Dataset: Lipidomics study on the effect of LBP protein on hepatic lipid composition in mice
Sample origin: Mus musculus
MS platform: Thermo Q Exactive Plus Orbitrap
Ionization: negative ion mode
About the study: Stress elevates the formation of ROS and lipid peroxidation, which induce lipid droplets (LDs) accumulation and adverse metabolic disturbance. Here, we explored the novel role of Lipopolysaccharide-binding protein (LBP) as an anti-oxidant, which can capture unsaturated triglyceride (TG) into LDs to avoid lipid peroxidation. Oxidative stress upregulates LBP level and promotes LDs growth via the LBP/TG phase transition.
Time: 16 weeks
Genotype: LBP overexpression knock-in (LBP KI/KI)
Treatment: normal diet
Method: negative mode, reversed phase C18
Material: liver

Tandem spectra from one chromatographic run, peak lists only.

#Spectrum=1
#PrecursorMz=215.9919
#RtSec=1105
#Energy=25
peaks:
215.9918=10000;
157.8612=491;
144.0071=190;
125.8714=446

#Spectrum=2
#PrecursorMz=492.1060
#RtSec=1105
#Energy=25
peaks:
492.1057=4180;
456.1295=10000;
229.0906=492;
220.8513=2783

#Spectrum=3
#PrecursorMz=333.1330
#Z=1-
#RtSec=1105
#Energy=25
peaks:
265.1460=10000

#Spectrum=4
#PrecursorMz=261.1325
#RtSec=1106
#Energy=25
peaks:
261.1326=2871;
187.0957=5200;
126.9032=10000;
125.0954=2249

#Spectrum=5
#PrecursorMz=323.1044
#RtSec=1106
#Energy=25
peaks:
323.1041=991;
265.1460=10000

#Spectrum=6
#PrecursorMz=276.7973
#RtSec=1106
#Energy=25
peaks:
276.7972=10000;
126.9032=3833

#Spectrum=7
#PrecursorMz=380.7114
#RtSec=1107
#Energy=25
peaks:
380.7114=5664;
126.9032=10000

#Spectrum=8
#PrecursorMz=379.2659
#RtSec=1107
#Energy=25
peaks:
252.7770=2930;
184.8612=6475;
174.9539=10000;
146.9578=1566;
138.1176=1696;
126.9030=3975;
115.8732=1627;
110.9321=1517

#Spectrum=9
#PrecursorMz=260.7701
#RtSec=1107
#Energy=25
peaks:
260.7701=9150;
187.0959=3362;
126.9031=10000;
125.0953=1279

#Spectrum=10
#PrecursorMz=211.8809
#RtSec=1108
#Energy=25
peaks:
211.8808=2352;
126.9032=10000

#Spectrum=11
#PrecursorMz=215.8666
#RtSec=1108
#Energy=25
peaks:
157.8612=10000;
144.0071=3705;
125.8714=7585

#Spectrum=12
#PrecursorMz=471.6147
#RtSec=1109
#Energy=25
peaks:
344.7111=10000;
255.2310=994;
233.1002=486;
126.9030=478;
97.0643=1024

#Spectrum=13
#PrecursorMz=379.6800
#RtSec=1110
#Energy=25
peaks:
379.6793=424;
252.7759=10000;
126.9035=975

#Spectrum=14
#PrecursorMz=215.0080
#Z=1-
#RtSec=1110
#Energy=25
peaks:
215.0568=96;
215.0471=59;
215.0079=10000

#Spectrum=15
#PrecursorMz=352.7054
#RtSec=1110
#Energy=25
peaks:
352.7053=10000;
218.8664=316;
146.9368=795;
126.9032=6899

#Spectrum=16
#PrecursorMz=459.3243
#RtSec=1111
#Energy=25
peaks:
459.3239=10000;
356.6744=218;
323.1047=333;
265.1472=791;
223.8483=265;
222.8476=719;
92.0580=193

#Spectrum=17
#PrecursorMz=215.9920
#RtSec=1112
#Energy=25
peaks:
215.9916=10000;
157.8613=493;
144.0070=207;
125.8714=498

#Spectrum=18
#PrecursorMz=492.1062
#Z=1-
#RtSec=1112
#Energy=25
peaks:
492.1060=4165;
456.1293=10000;
229.0902=423;
220.8515=2583

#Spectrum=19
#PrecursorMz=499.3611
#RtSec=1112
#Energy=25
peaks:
499.3617=4568;
461.1277=671;
336.8372=549;
291.0951=572;
284.8076=595;
265.1452=713;
261.1333=4771;
255.2312=10000;
243.1483=864;
243.1220=4658;
187.0954=5439;
131.0578=629;
130.9360=514;
126.9035=1653;
125.0953=9409;
124.8470=640;
111.0337=565;
84.9532=636

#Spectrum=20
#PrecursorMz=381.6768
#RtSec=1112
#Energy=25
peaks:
381.6761=417;
265.1449=561;
254.7729=10000;
126.9031=2693

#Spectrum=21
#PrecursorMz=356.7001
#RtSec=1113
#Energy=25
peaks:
356.7003=10000;
310.9026=1752;
232.0948=469;
222.8476=450;
208.8366=464;
126.9033=7695

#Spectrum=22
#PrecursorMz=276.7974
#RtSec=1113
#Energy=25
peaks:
276.7971=10000;
126.9031=3662;
92.9261=152

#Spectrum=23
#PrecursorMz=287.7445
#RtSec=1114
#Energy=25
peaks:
287.7444=446;
160.8401=10000

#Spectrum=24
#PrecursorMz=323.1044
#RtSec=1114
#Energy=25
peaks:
323.1044=888;
265.1458=10000

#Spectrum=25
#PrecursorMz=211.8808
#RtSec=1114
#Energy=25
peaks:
211.8805=2032;
126.9031=10000

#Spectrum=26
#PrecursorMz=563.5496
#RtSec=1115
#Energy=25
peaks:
563.5569=10000;
467.7025=8003;
422.1628=8228;
370.9199=7559;
306.9382=8066;
284.2310=7402;
180.0144=6865;
152.8281=6611;
128.1359=8237;
126.9034=6538

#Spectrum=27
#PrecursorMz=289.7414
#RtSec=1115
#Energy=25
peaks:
289.7417=428;
221.9012=455;
177.9108=853;
162.8371=10000

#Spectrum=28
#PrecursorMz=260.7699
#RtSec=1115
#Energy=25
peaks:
260.7697=7861;
222.8428=403;
187.0951=2695;
126.9031=10000;
125.0957=1028

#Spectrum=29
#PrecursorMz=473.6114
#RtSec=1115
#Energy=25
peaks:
346.7073=10000;
296.9017=892;
293.1790=688;
249.9050=825;
223.8443=639;
184.8617=876;
162.8248=760;
126.9030=1207;
110.9260=770

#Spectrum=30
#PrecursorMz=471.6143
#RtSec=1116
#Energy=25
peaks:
344.7109=10000;
255.2308=507;
97.0642=549

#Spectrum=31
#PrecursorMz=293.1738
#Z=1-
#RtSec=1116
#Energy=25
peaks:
293.1757=5537;
236.1035=10000;
221.1526=7441;
220.1449=1948;
126.9035=1271

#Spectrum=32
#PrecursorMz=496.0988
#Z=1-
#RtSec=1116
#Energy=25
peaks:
496.1010=10000;
460.1214=7207;
458.1260=8799;
270.8432=955;
224.8467=1090;
222.8480=1170;
153.1355=840;
126.9033=2118;
79.1109=826

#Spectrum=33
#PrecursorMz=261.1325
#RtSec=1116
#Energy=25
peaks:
261.1325=3171;
187.0956=6631;
126.9032=10000;
125.0953=2661

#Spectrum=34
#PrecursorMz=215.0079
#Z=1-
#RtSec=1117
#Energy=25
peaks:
215.1268=53;
215.0561=69;
215.0469=62;
215.0079=10000;
214.9581=72

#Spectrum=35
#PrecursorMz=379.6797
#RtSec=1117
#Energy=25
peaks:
252.7757=10000;
126.9030=786

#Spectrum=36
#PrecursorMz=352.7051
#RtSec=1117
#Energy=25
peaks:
352.7050=10000;
227.7594=547;
146.9370=594;
126.9031=7417

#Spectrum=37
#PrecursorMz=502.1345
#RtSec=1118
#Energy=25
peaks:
456.1293=10000;
220.8511=2292;
126.9025=474

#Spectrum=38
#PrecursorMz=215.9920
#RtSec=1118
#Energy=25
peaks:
215.9916=10000;
157.8611=544;
144.0070=196;
125.8714=529

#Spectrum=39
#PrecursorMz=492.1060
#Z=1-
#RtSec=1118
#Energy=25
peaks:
492.1067=5161;
456.1292=10000;
229.0900=456;
220.8514=2217

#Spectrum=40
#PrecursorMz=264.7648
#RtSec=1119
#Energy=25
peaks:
264.7649=7907;
220.8135=560;
126.9032=10000;
96.9584=4761

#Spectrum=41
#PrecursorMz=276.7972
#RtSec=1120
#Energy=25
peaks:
276.7972=10000;
126.9031=4072

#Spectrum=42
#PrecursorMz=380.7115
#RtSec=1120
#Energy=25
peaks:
380.7114=6006;
126.9032=10000

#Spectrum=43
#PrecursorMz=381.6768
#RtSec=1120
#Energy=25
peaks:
265.1452=547;
254.7729=10000;
254.7422=502;
126.9033=1989

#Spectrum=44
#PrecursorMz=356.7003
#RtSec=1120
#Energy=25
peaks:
356.7000=10000;
310.9022=1696;
275.1427=442;
231.7430=401;
222.8477=538;
200.8020=414;
126.9031=8350

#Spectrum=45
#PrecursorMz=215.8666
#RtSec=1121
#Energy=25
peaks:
157.8612=10000;
144.0073=3238;
125.8714=8211

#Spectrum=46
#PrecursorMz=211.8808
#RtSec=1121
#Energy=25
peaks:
211.8807=2239;
126.9031=10000

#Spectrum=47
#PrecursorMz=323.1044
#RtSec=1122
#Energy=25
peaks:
323.1036=892;
265.1459=10000

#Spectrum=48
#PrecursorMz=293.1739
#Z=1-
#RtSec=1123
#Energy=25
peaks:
293.1753=6021;
236.1035=10000;
221.1526=6772;
220.1449=1729;
193.1582=514;
126.9037=1292

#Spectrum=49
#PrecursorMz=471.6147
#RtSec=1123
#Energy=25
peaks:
344.7108=10000;
255.2309=657;
97.0640=663

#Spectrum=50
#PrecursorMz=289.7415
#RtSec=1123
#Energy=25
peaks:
289.7431=441;
177.9112=770;
162.8372=10000

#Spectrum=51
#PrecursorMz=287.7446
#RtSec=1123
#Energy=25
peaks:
160.8403=10000
